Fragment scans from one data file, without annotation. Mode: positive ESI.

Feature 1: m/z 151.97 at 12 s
```text
* 63.87 : 27
* 88.93 : 49
* 110.92 : 100
* 125.81 : 5
* 134.01 : 10
* 134.99 : 43
* 137.96 : 29
* 146.75 : 44
```

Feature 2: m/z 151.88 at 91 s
```text
* 63.87 : 26
* 88.93 : 23
* 110.82 : 100
* 133.09 : 3
* 134.08 : 3
* 134.96 : 26
* 137.99 : 15
* 146.75 : 22
```

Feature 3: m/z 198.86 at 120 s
```text
* 110.94 : 46
* 124.91 : 3
* 138.95 : 15
* 155.00 : 3
* 162.80 : 21
* 166.09 : 12
* 167.01 : 100
* 180.01 : 12
* 181.02 : 34
```

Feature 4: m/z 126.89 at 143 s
```text
* 80.96 : 20
* 94.99 : 11
* 107.91 : 11
* 108.96 : 100
* 114.27 : 25
* 114.91 : 3
* 115.41 : 8
```

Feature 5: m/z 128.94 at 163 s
```text
* 83.00 : 5
* 110.95 : 26
* 112.00 : 16
* 114.45 : 51
* 116.87 : 100
* 123.32 : 96
* 125.84 : 67
```

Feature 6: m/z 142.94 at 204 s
```text
* 59.87 : 4
* 97.01 : 7
* 110.86 : 100
* 123.91 : 14
* 124.97 : 39
* 130.31 : 80
* 131.15 : 19
```

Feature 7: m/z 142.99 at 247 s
```text
* 59.91 : 6
* 96.96 : 10
* 110.96 : 100
* 122.50 : 4
* 124.03 : 9
* 125.00 : 39
* 130.31 : 82
* 131.20 : 15
```

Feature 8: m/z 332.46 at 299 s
```text
* 203.05 : 11
* 240.22 : 55
* 273.14 : 54
* 275.14 : 63
* 277.09 : 14
* 287.13 : 22
* 289.18 : 4
* 313.14 : 22
* 315.14 : 100
```

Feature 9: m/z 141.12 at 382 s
```text
* 73.98 : 6
* 95.02 : 6
* 96.00 : 8
* 120.55 : 4
* 122.98 : 18
* 129.28 : 100
* 129.89 : 10
```

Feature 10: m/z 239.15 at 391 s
```text
* 110.95 : 42
* 122.97 : 30
* 153.00 : 5
* 179.05 : 31
* 181.00 : 41
* 193.09 : 51
* 202.81 : 34
* 207.08 : 42
* 221.08 : 100
```

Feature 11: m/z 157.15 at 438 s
```text
* 109.87 : 100
* 110.95 : 8
* 111.94 : 9
* 124.90 : 67
* 138.99 : 10
```

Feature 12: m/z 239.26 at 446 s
```text
* 110.90 : 46
* 123.00 : 44
* 138.92 : 11
* 151.00 : 11
* 153.04 : 7
* 165.05 : 7
* 179.06 : 34
* 181.01 : 31
* 182.09 : 3
* 193.04 : 47
* 195.00 : 10
* 203.23 : 6
* 207.04 : 40
* 221.07 : 100
```

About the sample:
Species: Dunaliella tertiolecta and Alteromonas spp.
Mass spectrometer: LTQ FT
Preparation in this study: Samples collected on wafers and analysed by nanoDESI-MS on an LTQ FT, in two m/z ranges (100-500 and 500-2000).
Run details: material: bacteria and phytoplankton co-culture in medium; method: nanoDESI, m/z 100-500
Study: Microbial Sea Water Aerosol Wafer Collection NanoDESI-MS (CAICE)
